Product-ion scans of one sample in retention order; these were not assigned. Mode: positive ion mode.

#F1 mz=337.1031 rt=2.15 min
337.012 Th, 2
337.057 Th, 13
337.107 Th, 100
337.312 Th, 1

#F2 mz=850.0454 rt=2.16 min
225.922 Th, 12
235.977 Th, 10
236.952 Th, 11
317.937 Th, 10
427.061 Th, 11
472.949 Th, 12
563.965 Th, 11
568.906 Th, 13
655.972 Th, 11
675.977 Th, 27
808.011 Th, 100
808.924 Th, 16
808.978 Th, 14
850.049 Th, 21

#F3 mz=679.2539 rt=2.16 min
199.206 Th, 10
331.908 Th, 7
337.058 Th, 9
337.095 Th, 51
338.113 Th, 21
352.130 Th, 9
362.996 Th, 9
365.134 Th, 100
366.029 Th, 7
366.136 Th, 27
368.164 Th, 7
373.058 Th, 9
377.139 Th, 11
391.078 Th, 9

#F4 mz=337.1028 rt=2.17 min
337.026 Th, 3
337.063 Th, 11
337.104 Th, 100

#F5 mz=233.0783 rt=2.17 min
151.106 Th, 3
233.078 Th, 100

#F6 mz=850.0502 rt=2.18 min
154.994 Th, 12
173.994 Th, 21
201.954 Th, 13
245.934 Th, 12
319.926 Th, 12
380.930 Th, 16
524.937 Th, 15
544.708 Th, 12
583.986 Th, 18
696.039 Th, 12
807.899 Th, 16
808.004 Th, 100
809.005 Th, 12
850.042 Th, 38

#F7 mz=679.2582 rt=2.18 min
224.021 Th, 5
336.853 Th, 7
337.112 Th, 44
338.085 Th, 6
338.115 Th, 6
341.157 Th, 11
365.038 Th, 9
365.135 Th, 100
366.119 Th, 13
366.150 Th, 14
373.212 Th, 7
396.248 Th, 8
505.290 Th, 5
597.922 Th, 9

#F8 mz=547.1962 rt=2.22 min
178.992 Th, 11
233.083 Th, 18
234.064 Th, 11
271.055 Th, 9
332.142 Th, 12
336.721 Th, 8
336.773 Th, 7
336.998 Th, 8
337.042 Th, 11
337.101 Th, 100
338.100 Th, 35
339.081 Th, 7
523.808 Th, 6
528.249 Th, 8

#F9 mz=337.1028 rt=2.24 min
237.056 Th, 100
296.191 Th, 95

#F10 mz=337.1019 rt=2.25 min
129.833 Th, 5
197.013 Th, 2
215.013 Th, 3
291.155 Th, 2
313.067 Th, 3
337.105 Th, 100

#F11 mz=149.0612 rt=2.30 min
105.038 Th, 26
149.062 Th, 100

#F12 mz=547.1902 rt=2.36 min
233.067 Th, 17
233.087 Th, 19
329.191 Th, 15
336.794 Th, 14
336.834 Th, 4
337.065 Th, 24
337.106 Th, 100
338.108 Th, 41
338.687 Th, 4
339.186 Th, 20
340.155 Th, 6

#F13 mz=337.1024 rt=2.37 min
151.015 Th, 5
337.103 Th, 100

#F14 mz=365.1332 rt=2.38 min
339.187 Th, 5
365.136 Th, 100

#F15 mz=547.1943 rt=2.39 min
160.995 Th, 12
233.079 Th, 21
234.047 Th, 3
337.028 Th, 10
337.107 Th, 100
338.063 Th, 8
338.094 Th, 33
339.069 Th, 9
407.036 Th, 8
485.159 Th, 9

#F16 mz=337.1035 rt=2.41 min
335.138 Th, 5
337.104 Th, 100

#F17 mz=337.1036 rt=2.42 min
105.009 Th, 4
337.103 Th, 100

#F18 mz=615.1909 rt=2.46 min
198.043 Th, 9
273.098 Th, 9
301.025 Th, 8
301.064 Th, 17
337.072 Th, 64
337.105 Th, 100
338.014 Th, 13
338.097 Th, 20
339.106 Th, 11
359.058 Th, 10
521.241 Th, 10
526.953 Th, 8
551.285 Th, 7
585.257 Th, 9

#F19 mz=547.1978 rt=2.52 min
173.004 Th, 5
233.075 Th, 8
277.132 Th, 5
329.148 Th, 5
337.104 Th, 100
337.162 Th, 8
338.071 Th, 12
338.101 Th, 26
389.033 Th, 11
467.878 Th, 9

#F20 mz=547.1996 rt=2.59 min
115.947 Th, 5
233.084 Th, 12
337.045 Th, 11
337.104 Th, 100
337.180 Th, 5
338.109 Th, 11
339.304 Th, 2
347.938 Th, 4
377.071 Th, 7
453.959 Th, 6
513.174 Th, 5
544.957 Th, 4

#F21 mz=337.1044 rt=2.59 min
138.135 Th, 3
337.103 Th, 100

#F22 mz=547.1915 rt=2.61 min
189.037 Th, 10
233.084 Th, 32
289.131 Th, 11
289.951 Th, 12
329.870 Th, 11
336.020 Th, 6
337.042 Th, 23
337.106 Th, 100
338.109 Th, 17
392.884 Th, 10
411.934 Th, 10
466.038 Th, 7
523.887 Th, 9
544.993 Th, 14

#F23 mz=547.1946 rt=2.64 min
163.077 Th, 8
233.075 Th, 26
234.086 Th, 9
263.109 Th, 6
337.101 Th, 100
338.107 Th, 25
339.038 Th, 6
353.210 Th, 6
511.209 Th, 5
513.186 Th, 5
545.221 Th, 5

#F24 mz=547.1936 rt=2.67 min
163.079 Th, 9
185.042 Th, 8
233.067 Th, 11
283.013 Th, 11
337.024 Th, 11
337.104 Th, 100
337.192 Th, 4
337.223 Th, 2
338.100 Th, 20
338.132 Th, 4
338.954 Th, 2
366.149 Th, 9
407.028 Th, 5
457.268 Th, 8

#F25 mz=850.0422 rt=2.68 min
245.940 Th, 17
248.910 Th, 13
299.860 Th, 16
408.989 Th, 13
451.928 Th, 14
471.963 Th, 19
548.961 Th, 12
563.954 Th, 21
595.018 Th, 12
675.993 Th, 22
807.895 Th, 33
807.998 Th, 100
809.010 Th, 28
850.045 Th, 45

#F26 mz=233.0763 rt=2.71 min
165.130 Th, 10
209.063 Th, 14
233.075 Th, 100

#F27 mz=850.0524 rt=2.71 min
185.944 Th, 10
236.955 Th, 11
296.194 Th, 13
358.892 Th, 9
360.882 Th, 11
452.935 Th, 9
468.011 Th, 10
563.869 Th, 9
625.186 Th, 10
655.960 Th, 21
675.971 Th, 27
807.997 Th, 100
808.998 Th, 22
850.045 Th, 40

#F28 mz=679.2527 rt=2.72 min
164.081 Th, 3
337.045 Th, 3
337.105 Th, 52
338.065 Th, 3
338.102 Th, 7
339.108 Th, 3
364.958 Th, 3
365.050 Th, 4
365.132 Th, 100
366.138 Th, 18
367.152 Th, 5
383.282 Th, 3
455.270 Th, 3
464.156 Th, 3

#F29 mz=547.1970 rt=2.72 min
233.092 Th, 9
301.065 Th, 8
313.046 Th, 9
313.191 Th, 10
319.948 Th, 11
333.870 Th, 8
334.160 Th, 8
337.056 Th, 11
337.107 Th, 100
338.049 Th, 8
338.099 Th, 32
339.091 Th, 7
365.125 Th, 9
391.317 Th, 8

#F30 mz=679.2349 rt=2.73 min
323.190 Th, 2
337.104 Th, 45
338.041 Th, 3
338.110 Th, 7
339.114 Th, 3
365.058 Th, 7
365.136 Th, 100
366.143 Th, 12
367.116 Th, 4
367.153 Th, 5
367.988 Th, 3
407.029 Th, 4
449.129 Th, 4
597.921 Th, 5

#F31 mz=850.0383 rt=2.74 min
224.997 Th, 14
236.961 Th, 14
256.951 Th, 16
299.897 Th, 23
431.937 Th, 16
471.953 Th, 20
498.013 Th, 16
655.974 Th, 21
675.906 Th, 18
675.937 Th, 21
675.979 Th, 47
808.006 Th, 100
808.984 Th, 40
850.044 Th, 20

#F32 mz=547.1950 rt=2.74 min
186.143 Th, 7
201.013 Th, 8
233.075 Th, 19
234.083 Th, 5
235.085 Th, 8
248.902 Th, 8
261.140 Th, 9
315.114 Th, 6
325.008 Th, 3
337.045 Th, 5
337.111 Th, 100
338.108 Th, 22
365.153 Th, 6
373.214 Th, 5

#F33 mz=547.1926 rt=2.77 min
233.064 Th, 12
233.085 Th, 10
234.083 Th, 8
237.948 Th, 8
252.213 Th, 7
261.093 Th, 7
337.106 Th, 100
338.009 Th, 7
338.070 Th, 17
338.116 Th, 8
339.112 Th, 11
343.108 Th, 10
399.107 Th, 8
512.958 Th, 7

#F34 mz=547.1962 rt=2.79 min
115.954 Th, 9
209.030 Th, 8
233.054 Th, 14
233.082 Th, 22
285.078 Th, 9
313.032 Th, 7
337.037 Th, 9
337.106 Th, 100
337.938 Th, 10
338.066 Th, 17
338.105 Th, 25
409.052 Th, 7
527.989 Th, 7
545.296 Th, 6

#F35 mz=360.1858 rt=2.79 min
106.033 Th, 5
116.971 Th, 14
163.011 Th, 11
163.075 Th, 100
163.162 Th, 7
164.033 Th, 15
165.086 Th, 13
298.986 Th, 17

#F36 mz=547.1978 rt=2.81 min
233.073 Th, 11
234.063 Th, 5
248.920 Th, 9
285.102 Th, 4
319.183 Th, 6
332.223 Th, 2
337.107 Th, 100
338.031 Th, 6
338.073 Th, 10
338.107 Th, 16
339.062 Th, 6
339.108 Th, 3
455.037 Th, 8
480.987 Th, 3

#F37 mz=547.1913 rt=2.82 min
133.979 Th, 7
233.081 Th, 17
312.183 Th, 7
336.971 Th, 7
337.103 Th, 100
338.106 Th, 34
339.173 Th, 7
340.198 Th, 7
365.135 Th, 14
366.112 Th, 6
451.937 Th, 5
501.261 Th, 6
510.265 Th, 5
518.033 Th, 5

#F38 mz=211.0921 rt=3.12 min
105.024 Th, 32
105.040 Th, 20
119.995 Th, 15
125.961 Th, 20
149.061 Th, 100
188.013 Th, 15
209.068 Th, 20

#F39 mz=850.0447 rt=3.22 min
227.928 Th, 12
246.910 Th, 17
248.909 Th, 16
250.894 Th, 11
299.947 Th, 19
319.931 Th, 12
349.979 Th, 17
389.066 Th, 11
563.975 Th, 14
564.969 Th, 11
675.981 Th, 16
807.971 Th, 100
808.984 Th, 17
850.046 Th, 36

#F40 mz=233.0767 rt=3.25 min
195.977 Th, 20
233.079 Th, 100

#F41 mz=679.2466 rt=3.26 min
159.068 Th, 4
185.046 Th, 3
337.103 Th, 73
338.034 Th, 4
338.112 Th, 14
339.116 Th, 3
363.061 Th, 4
365.018 Th, 3
365.131 Th, 100
366.055 Th, 3
366.134 Th, 23
367.135 Th, 6
407.017 Th, 4
640.341 Th, 3

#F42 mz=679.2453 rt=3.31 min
163.068 Th, 4
253.992 Th, 2
313.893 Th, 2
337.105 Th, 42
338.074 Th, 3
338.112 Th, 5
339.120 Th, 3
347.042 Th, 2
364.937 Th, 3
365.138 Th, 100
366.114 Th, 8
366.139 Th, 17
367.145 Th, 6
505.239 Th, 2

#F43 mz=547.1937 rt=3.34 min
233.055 Th, 6
233.080 Th, 12
234.084 Th, 5
247.929 Th, 5
282.884 Th, 5
299.923 Th, 6
337.103 Th, 100
338.064 Th, 5
338.100 Th, 16
339.105 Th, 5
365.137 Th, 6
404.995 Th, 4
505.154 Th, 5
545.153 Th, 4

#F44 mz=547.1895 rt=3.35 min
133.970 Th, 6
178.998 Th, 5
179.974 Th, 7
233.059 Th, 17
233.081 Th, 15
234.080 Th, 11
337.101 Th, 100
338.106 Th, 26
339.084 Th, 9
339.113 Th, 6
365.033 Th, 6
407.034 Th, 6
522.948 Th, 6
527.007 Th, 5

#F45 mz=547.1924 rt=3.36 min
217.035 Th, 5
233.043 Th, 5
233.075 Th, 9
257.959 Th, 7
320.911 Th, 6
322.857 Th, 9
336.995 Th, 8
337.053 Th, 14
337.104 Th, 100
337.208 Th, 11
338.108 Th, 19
339.089 Th, 11
365.146 Th, 6
452.956 Th, 5

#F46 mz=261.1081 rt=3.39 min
88.771 Th, 100
149.064 Th, 96

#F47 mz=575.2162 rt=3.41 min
163.042 Th, 15
218.019 Th, 11
233.067 Th, 15
261.063 Th, 18
261.108 Th, 31
285.039 Th, 11
333.056 Th, 18
336.998 Th, 12
337.103 Th, 82
339.233 Th, 19
365.045 Th, 14
365.138 Th, 100
366.143 Th, 24
509.870 Th, 15

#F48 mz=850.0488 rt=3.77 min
227.928 Th, 11
228.914 Th, 8
245.931 Th, 9
250.898 Th, 12
258.962 Th, 9
324.929 Th, 10
429.951 Th, 8
523.952 Th, 8
676.001 Th, 14
695.993 Th, 10
807.795 Th, 12
808.007 Th, 100
808.947 Th, 11
809.023 Th, 32

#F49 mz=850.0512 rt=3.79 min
181.080 Th, 7
411.932 Th, 7
451.946 Th, 15
543.938 Th, 8
675.950 Th, 11
675.980 Th, 11
677.005 Th, 6
807.801 Th, 9
807.911 Th, 26
808.003 Th, 100
808.801 Th, 6
808.983 Th, 7
809.031 Th, 16
850.047 Th, 36

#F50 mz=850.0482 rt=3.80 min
248.919 Th, 6
250.903 Th, 8
287.977 Th, 6
299.930 Th, 8
319.929 Th, 6
407.061 Th, 7
482.054 Th, 7
675.933 Th, 7
675.981 Th, 14
807.786 Th, 10
807.879 Th, 8
807.998 Th, 100
809.020 Th, 16
850.052 Th, 30

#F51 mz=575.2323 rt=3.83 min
233.086 Th, 18
243.085 Th, 22
249.039 Th, 17
251.140 Th, 20
261.072 Th, 17
261.114 Th, 30
267.060 Th, 32
337.109 Th, 79
338.109 Th, 22
339.230 Th, 17
357.191 Th, 18
365.121 Th, 100
366.126 Th, 56
485.310 Th, 19

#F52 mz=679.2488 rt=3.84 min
253.019 Th, 3
256.926 Th, 4
336.181 Th, 3
337.043 Th, 7
337.107 Th, 61
337.186 Th, 4
338.110 Th, 10
339.106 Th, 4
365.059 Th, 8
365.132 Th, 100
366.050 Th, 3
366.138 Th, 24
367.144 Th, 6
368.141 Th, 6

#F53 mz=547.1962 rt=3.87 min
163.065 Th, 4
233.077 Th, 20
235.064 Th, 7
273.021 Th, 5
278.021 Th, 7
329.192 Th, 4
337.051 Th, 8
337.105 Th, 100
338.096 Th, 20
339.120 Th, 6
379.028 Th, 5
407.047 Th, 4
409.061 Th, 4
528.203 Th, 4

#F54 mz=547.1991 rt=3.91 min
233.031 Th, 6
233.080 Th, 25
234.073 Th, 8
253.021 Th, 4
293.072 Th, 4
303.080 Th, 4
308.098 Th, 5
313.210 Th, 5
336.961 Th, 4
337.039 Th, 17
337.105 Th, 100
338.097 Th, 28
372.048 Th, 6
439.943 Th, 5

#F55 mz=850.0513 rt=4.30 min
250.898 Th, 7
254.970 Th, 7
350.976 Th, 7
359.948 Th, 10
388.995 Th, 8
431.943 Th, 7
471.965 Th, 8
543.943 Th, 8
655.973 Th, 7
675.982 Th, 9
676.028 Th, 9
807.871 Th, 9
808.002 Th, 100
808.988 Th, 11

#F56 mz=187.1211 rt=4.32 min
84.960 Th, 13
94.102 Th, 11
163.117 Th, 12
163.937 Th, 9
168.119 Th, 20
177.023 Th, 15
181.022 Th, 10
181.037 Th, 12
187.123 Th, 100

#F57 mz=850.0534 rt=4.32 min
275.031 Th, 10
292.921 Th, 10
319.878 Th, 10
320.923 Th, 10
359.951 Th, 9
409.005 Th, 13
451.962 Th, 12
472.936 Th, 9
675.979 Th, 33
693.997 Th, 10
807.994 Th, 100
808.971 Th, 20
809.015 Th, 16
850.047 Th, 30

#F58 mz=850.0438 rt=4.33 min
227.926 Th, 7
260.982 Th, 9
290.891 Th, 9
337.096 Th, 13
365.147 Th, 7
472.954 Th, 8
593.949 Th, 7
675.988 Th, 31
676.974 Th, 7
789.972 Th, 7
807.859 Th, 11
808.004 Th, 100
808.922 Th, 7
808.981 Th, 22

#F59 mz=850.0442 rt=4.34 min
212.905 Th, 7
236.955 Th, 7
319.944 Th, 6
451.958 Th, 7
483.165 Th, 6
563.941 Th, 6
565.085 Th, 6
655.962 Th, 7
675.961 Th, 10
676.955 Th, 8
807.998 Th, 100
808.963 Th, 14
809.011 Th, 14
850.056 Th, 55

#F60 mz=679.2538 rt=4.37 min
336.976 Th, 2
337.027 Th, 2
337.104 Th, 54
338.089 Th, 3
339.087 Th, 5
339.121 Th, 3
365.135 Th, 100
366.099 Th, 6
366.144 Th, 18
367.126 Th, 6
425.164 Th, 2
433.007 Th, 3

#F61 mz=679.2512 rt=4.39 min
218.116 Th, 2
337.104 Th, 50
338.106 Th, 12
339.108 Th, 5
365.011 Th, 4
365.137 Th, 100
365.222 Th, 2
366.087 Th, 4
366.140 Th, 11
367.151 Th, 5

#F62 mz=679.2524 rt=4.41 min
337.102 Th, 52
338.108 Th, 9
339.125 Th, 5
363.181 Th, 2
365.135 Th, 100
366.139 Th, 20
367.135 Th, 4
368.128 Th, 2
410.827 Th, 2

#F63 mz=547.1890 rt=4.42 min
233.074 Th, 13
243.964 Th, 10
288.049 Th, 5
293.064 Th, 7
337.103 Th, 100
338.067 Th, 8
338.086 Th, 8
338.113 Th, 16
339.217 Th, 6
375.038 Th, 6
387.996 Th, 8
399.014 Th, 5
511.103 Th, 6
513.204 Th, 8

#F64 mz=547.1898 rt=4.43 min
233.032 Th, 6
233.080 Th, 25
235.098 Th, 9
237.970 Th, 7
273.081 Th, 5
337.031 Th, 10
337.095 Th, 100
337.220 Th, 6
337.289 Th, 7
338.076 Th, 22
338.109 Th, 38
339.114 Th, 14
365.082 Th, 6
507.295 Th, 7

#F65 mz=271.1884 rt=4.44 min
101.059 Th, 5
105.035 Th, 11
179.964 Th, 10
230.221 Th, 10
247.198 Th, 8
271.185 Th, 100

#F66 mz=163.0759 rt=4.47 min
91.052 Th, 14
105.031 Th, 33
139.986 Th, 13
163.073 Th, 100

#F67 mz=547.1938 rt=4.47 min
113.960 Th, 5
205.015 Th, 6
233.075 Th, 10
235.046 Th, 4
272.014 Th, 5
305.127 Th, 5
335.208 Th, 6
337.103 Th, 100
338.072 Th, 8
338.112 Th, 30
365.118 Th, 5
491.100 Th, 6
503.271 Th, 7
542.994 Th, 5

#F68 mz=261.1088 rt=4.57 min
105.067 Th, 72
216.945 Th, 100
225.104 Th, 20
233.054 Th, 25

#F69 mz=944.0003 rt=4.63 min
165.091 Th, 20
343.206 Th, 11
393.112 Th, 20
417.045 Th, 17
432.094 Th, 22
454.888 Th, 13
518.066 Th, 21
536.845 Th, 28
545.938 Th, 17
679.003 Th, 13
723.037 Th, 17
752.263 Th, 14
858.163 Th, 18
944.007 Th, 100

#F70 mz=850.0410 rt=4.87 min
216.943 Th, 6
233.082 Th, 6
337.106 Th, 6
339.935 Th, 7
423.061 Th, 6
544.969 Th, 7
655.965 Th, 12
675.983 Th, 14
807.866 Th, 11
808.010 Th, 100
808.935 Th, 11
808.960 Th, 12
809.000 Th, 16
850.034 Th, 28

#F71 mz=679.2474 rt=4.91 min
164.076 Th, 3
327.015 Th, 2
337.104 Th, 49
338.039 Th, 4
338.111 Th, 12
339.116 Th, 2
365.136 Th, 100
366.139 Th, 25
366.994 Th, 3
367.123 Th, 5
367.155 Th, 8
403.022 Th, 3
541.405 Th, 2
603.208 Th, 2

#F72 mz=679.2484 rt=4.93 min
337.104 Th, 54
338.112 Th, 13
365.008 Th, 2
365.053 Th, 2
365.132 Th, 100
366.140 Th, 25
367.143 Th, 5
406.159 Th, 2

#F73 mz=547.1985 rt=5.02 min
133.968 Th, 9
185.048 Th, 8
233.077 Th, 15
234.087 Th, 10
245.920 Th, 6
247.009 Th, 6
263.073 Th, 7
268.762 Th, 6
334.903 Th, 7
337.107 Th, 100
337.155 Th, 9
338.100 Th, 21
413.277 Th, 10
471.176 Th, 8

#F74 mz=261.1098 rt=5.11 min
93.074 Th, 11
176.025 Th, 22
215.025 Th, 23
261.112 Th, 100

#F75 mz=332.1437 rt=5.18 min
87.004 Th, 13
130.056 Th, 11
149.056 Th, 100
150.052 Th, 17
150.067 Th, 15
151.073 Th, 12
167.012 Th, 9
316.135 Th, 9

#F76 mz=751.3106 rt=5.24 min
177.003 Th, 9
186.933 Th, 10
262.790 Th, 9
327.975 Th, 11
367.243 Th, 7
436.937 Th, 8
437.115 Th, 7
437.198 Th, 100
438.053 Th, 8
438.190 Th, 24
456.946 Th, 7
531.247 Th, 8
671.940 Th, 8
711.927 Th, 10

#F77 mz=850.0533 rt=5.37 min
173.003 Th, 7
175.980 Th, 9
245.918 Th, 6
297.940 Th, 8
319.958 Th, 7
545.869 Th, 8
563.961 Th, 10
635.982 Th, 12
675.973 Th, 14
807.681 Th, 7
807.905 Th, 11
808.001 Th, 100
809.017 Th, 20
850.052 Th, 59

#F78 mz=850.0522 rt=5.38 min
236.967 Th, 11
237.942 Th, 9
249.031 Th, 10
265.020 Th, 10
315.079 Th, 12
337.084 Th, 13
441.978 Th, 12
543.948 Th, 15
675.984 Th, 14
807.878 Th, 19
808.004 Th, 100
808.978 Th, 29
809.976 Th, 13
810.012 Th, 16

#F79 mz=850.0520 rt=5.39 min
163.060 Th, 9
227.932 Th, 10
245.926 Th, 9
291.920 Th, 14
293.127 Th, 8
359.921 Th, 8
365.144 Th, 9
411.928 Th, 9
460.952 Th, 8
563.980 Th, 13
675.989 Th, 13
807.862 Th, 10
808.007 Th, 100
808.999 Th, 18

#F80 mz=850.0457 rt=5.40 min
242.784 Th, 9
255.984 Th, 8
328.948 Th, 9
431.834 Th, 9
535.309 Th, 8
675.983 Th, 22
676.968 Th, 9
694.009 Th, 10
695.991 Th, 9
783.641 Th, 8
807.905 Th, 15
808.005 Th, 100
809.008 Th, 24
850.046 Th, 56

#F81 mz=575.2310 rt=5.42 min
219.056 Th, 12
233.088 Th, 20
261.020 Th, 14
261.111 Th, 41
322.197 Th, 20
337.098 Th, 83
338.066 Th, 16
338.116 Th, 21
339.153 Th, 12
365.101 Th, 45
365.135 Th, 100
365.967 Th, 13
366.156 Th, 19
367.105 Th, 20

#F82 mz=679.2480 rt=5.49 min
337.063 Th, 8
337.102 Th, 52
338.100 Th, 8
365.136 Th, 100
365.257 Th, 2
366.138 Th, 23
367.147 Th, 7

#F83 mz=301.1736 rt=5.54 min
173.134 Th, 9
193.007 Th, 11
241.145 Th, 12
279.088 Th, 7
284.224 Th, 7
301.176 Th, 100

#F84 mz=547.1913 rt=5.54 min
233.029 Th, 13
233.073 Th, 9
234.081 Th, 7
301.185 Th, 9
335.151 Th, 9
337.107 Th, 100
338.052 Th, 6
338.082 Th, 8
338.118 Th, 22
353.171 Th, 11
467.306 Th, 7
503.916 Th, 7
505.081 Th, 8
511.224 Th, 8

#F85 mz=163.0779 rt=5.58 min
105.032 Th, 100
106.003 Th, 11

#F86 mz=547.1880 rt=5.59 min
133.941 Th, 5
233.077 Th, 16
234.076 Th, 10
247.925 Th, 10
337.112 Th, 100
338.088 Th, 17
338.111 Th, 24
339.214 Th, 3
448.159 Th, 3
511.341 Th, 5
513.182 Th, 4

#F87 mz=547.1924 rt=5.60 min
228.906 Th, 5
233.020 Th, 6
233.078 Th, 10
281.148 Th, 4
287.021 Th, 7
336.145 Th, 8
337.038 Th, 8
337.103 Th, 100
338.064 Th, 11
338.111 Th, 11
339.121 Th, 5
339.964 Th, 6
360.198 Th, 7
504.996 Th, 6

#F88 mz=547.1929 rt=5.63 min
140.065 Th, 5
233.016 Th, 5
233.047 Th, 11
233.076 Th, 15
234.053 Th, 7
261.105 Th, 9
337.099 Th, 100
338.012 Th, 5
338.082 Th, 7
338.116 Th, 27
339.099 Th, 4
407.044 Th, 5
424.010 Th, 8
486.432 Th, 5

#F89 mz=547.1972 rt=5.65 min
233.004 Th, 6
233.084 Th, 19
234.068 Th, 7
246.919 Th, 6
285.025 Th, 9
299.926 Th, 6
337.100 Th, 100
338.054 Th, 9
338.108 Th, 18
340.105 Th, 7
357.185 Th, 7
366.132 Th, 9
485.313 Th, 6
507.049 Th, 9

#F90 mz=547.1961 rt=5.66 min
133.972 Th, 9
229.928 Th, 8
232.078 Th, 6
233.006 Th, 12
233.070 Th, 12
335.188 Th, 6
337.104 Th, 100
338.110 Th, 13
339.165 Th, 7
339.255 Th, 8
365.156 Th, 7
382.094 Th, 6
421.035 Th, 8
506.276 Th, 6

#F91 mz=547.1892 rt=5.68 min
196.992 Th, 6
232.982 Th, 8
233.057 Th, 5
233.079 Th, 5
249.071 Th, 6
337.026 Th, 9
337.057 Th, 18
337.104 Th, 100
338.107 Th, 19
338.190 Th, 7
361.053 Th, 5
406.999 Th, 6
413.242 Th, 6
545.250 Th, 6

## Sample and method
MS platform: maXis
Run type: blank
Method: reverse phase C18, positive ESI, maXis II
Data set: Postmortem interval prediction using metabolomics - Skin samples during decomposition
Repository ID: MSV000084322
